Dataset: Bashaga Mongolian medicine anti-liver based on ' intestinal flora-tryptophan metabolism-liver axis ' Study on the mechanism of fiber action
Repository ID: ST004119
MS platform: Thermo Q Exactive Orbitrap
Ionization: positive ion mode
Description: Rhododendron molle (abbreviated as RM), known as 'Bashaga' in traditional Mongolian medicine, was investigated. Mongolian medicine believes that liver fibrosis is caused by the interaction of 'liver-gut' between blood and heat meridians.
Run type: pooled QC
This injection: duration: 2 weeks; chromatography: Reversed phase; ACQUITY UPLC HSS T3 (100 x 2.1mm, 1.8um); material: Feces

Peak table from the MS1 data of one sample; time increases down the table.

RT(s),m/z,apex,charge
126,162.1127,9.1e5,-
126,136.0664,7.2e5,-
126,146.0926,6.5e5,-
126,204.0440,5.3e5,-
126,169.9901,4.9e5,-
126,241.9748,4.7e5,-
126,210.0763,4.5e5,-
126,279.0163,4.4e5,-
126,274.1875,2.8e5,-
126,320.1452,2.6e5,-
126,180.0769,2.1e5,-
126,432.1716,2.1e5,-
126,259.9855,2.1e5,-
126,185.0924,2.0e5,-
126,246.0611,1.5e5,-
128,137.0591,1.6e6,-
128,266.1600,1.6e6,-
128,146.1177,1.6e6,-
128,219.1342,1.5e6,-
128,158.1178,1.2e6,-
128,189.1235,1.2e6,-
128,217.1299,1.1e6,-
128,230.1137,1.1e6,-
128,152.0708,1.1e6,-
128,209.0559,1.1e6,-
128,245.0770,9.2e5,-
128,280.1392,9.2e5,-
128,203.1028,9.1e5,-
128,146.1541,8.6e5,-
128,128.0709,8.0e5,-
128,231.1704,7.8e5,-
128,218.1388,7.8e5,-
128,154.0865,7.5e5,-
128,115.0506,7.5e5,-
128,216.2073,7.4e5,-
128,233.1134,7.3e5,-
128,262.1287,7.3e5,-
128,160.0970,7.1e5,-
128,285.1447,6.5e5,-
128,258.1087,6.2e5,-
128,244.0929,5.9e5,-
128,154.0501,5.8e5,-
128,155.0453,5.2e5,-
128,201.1235,4.8e5,-
128,104.0712,4.8e5,-
128,387.1765,4.7e5,-
128,345.0019,4.6e5,-
128,196.0608,4.6e5,-
128,157.0974,4.5e5,-
128,155.0341,4.5e5,-
128,203.1141,4.3e5,-
128,305.1345,4.2e5,-
128,248.1495,4.0e5,-
128,182.0814,3.8e5,-
128,322.1498,3.8e5,-
128,306.1542,3.6e5,-
128,275.1239,3.4e5,-
128,213.0872,3.3e5,-
128,159.1131,3.3e5,-
128,236.1494,3.3e5,-
128,153.0544,3.3e5,-
128,215.1029,3.2e5,-
128,201.0872,3.1e5,-
128,192.1232,2.8e5,-
128,260.1606,2.7e5,-
128,150.0776,2.7e5,-
128,195.0767,2.6e5,-
128,199.1194,2.5e5,-
128,196.0753,2.4e5,-
128,247.1291,2.3e5,-
128,246.1447,2.3e5,-
128,367.1435,2.1e5,-
128,307.0959,1.9e5,-
128,256.0815,1.9e5,-
128,276.1444,1.6e5,-
128,184.0970,1.6e5,-
128,115.0758,1.5e5,-
130,225.9912,2.5e6,-
130,202.9752,2.3e6,-
130,230.9701,2.0e6,-
130,278.9814,1.6e6,-
130,195.1131,1.3e6,-
130,204.1233,1.2e6,-
130,156.1022,1.2e6,-
130,192.1597,1.0e6,-
130,207.9806,9.0e5,-
130,315.1553,8.1e5,-
130,229.9623,6.8e5,-
130,220.1181,6.6e5,-
130,234.1338,6.6e5,-
130,307.1501,6.3e5,-
130,222.0875,5.8e5,-
130,206.1028,5.6e5,-
130,253.9860,5.4e5,-
130,216.1232,5.4e5,-
130,289.1397,5.3e5,-
130,241.1297,5.2e5,-
130,250.1286,5.0e5,-
130,336.1655,5.0e5,-
130,231.1341,4.5e5,-
130,559.0954,4.3e5,-
130,232.1182,4.0e5,-
130,296.0991,3.7e5,-
130,221.1286,3.4e5,-
130,301.1508,3.1e5,-
130,204.9796,3.1e5,-
130,317.0068,3.1e5,-
130,227.1390,3.0e5,-
130,273.1445,2.9e5,-
130,183.1130,2.7e5,-
130,256.1294,2.6e5,-
130,308.8994,2.5e5,-
130,190.9640,2.4e5,-
130,242.9939,2.4e5,-
130,371.1819,2.2e5,-
130,437.1267,2.1e5,-
130,114.0321,2.1e5,-
130,361.1719,2.1e5,-
130,310.1498,2.1e5,-
130,219.9780,2.0e5,-
130,207.9657,1.9e5,-
130,174.9922,1.8e5,-
130,298.1036,1.7e5,-
130,214.1076,1.6e5,-
130,239.1391,1.6e5,-
130,319.1502,1.5e5,-
132,154.0613,1.2e6,-
132,277.1396,1.1e6,1
132,288.1443,5.3e5,-
132,282.1187,3.9e5,-
132,331.9160,2.8e5,-
132,283.1402,2.7e5,-
132,353.2073,2.7e5,-
132,158.0926,2.6e5,-
132,170.1178,2.2e5,-
132,605.1008,2.1e5,-
132,125.0712,1.9e5,-
132,267.0589,1.6e5,-
132,497.1482,1.5e5,-
132,232.0816,1.5e5,-
134,168.1134,8.3e5,-
134,124.0347,7.7e5,-
134,249.9832,4.7e5,-
134,140.0343,3.8e5,-
134,102.0555,3.3e5,-
134,127.0506,2.5e5,-
134,145.0609,2.4e5,-
134,176.0556,2.4e5,-
134,337.1592,2.1e5,-
134,203.9592,1.9e5,-
134,143.9971,1.9e5,-
134,227.0115,1.4e5,-
136,112.0510,2.2e6,-
136,121.0401,1.7e6,-
136,274.1035,8.0e5,-
136,206.1389,6.2e5,-
136,125.9866,4.4e5,-
136,244.9857,3.0e5,-
136,202.9514,2.5e5,-
136,151.0582,2.4e5,-
139,324.2171,2.4e5,-
139,210.0874,1.9e5,-
139,402.1970,1.8e5,-
139,156.9663,1.8e5,-
139,178.1075,1.5e5,-
141,171.1494,1.6e6,-
143,148.9772,2.3e6,-
143,142.9593,1.8e6,-
143,276.8970,1.8e6,-
143,111.9689,1.8e6,-
143,126.9723,1.6e6,-
143,172.9774,1.4e6,-
143,140.9515,1.4e6,-
143,131.9300,1.2e6,-
143,223.9886,1.1e6,-
143,145.9546,1.1e6,-
143,173.9850,1.0e6,-
143,149.9405,1.0e6,-
143,128.1074,1.0e6,-
143,142.9670,9.8e5,-
143,176.9722,7.4e5,-
143,186.9812,7.4e5,-
143,116.9723,7.3e5,-
143,140.9960,7.3e5,-
143,186.9565,7.2e5,-
143,125.9645,7.1e5,-
143,114.9646,7.1e5,-
143,180.9900,6.2e5,-
143,141.9646,5.8e5,-
143,265.0007,4.1e5,-
143,118.1231,4.1e5,-
143,171.0766,2.9e5,-
143,119.9513,2.8e5,-
143,142.9914,2.5e5,-
145,303.1554,1.5e6,-
145,190.1077,1.2e6,-
145,280.1756,9.0e5,-
145,291.1380,7.4e5,-
145,231.0978,7.3e5,-
145,102.1283,5.0e5,-
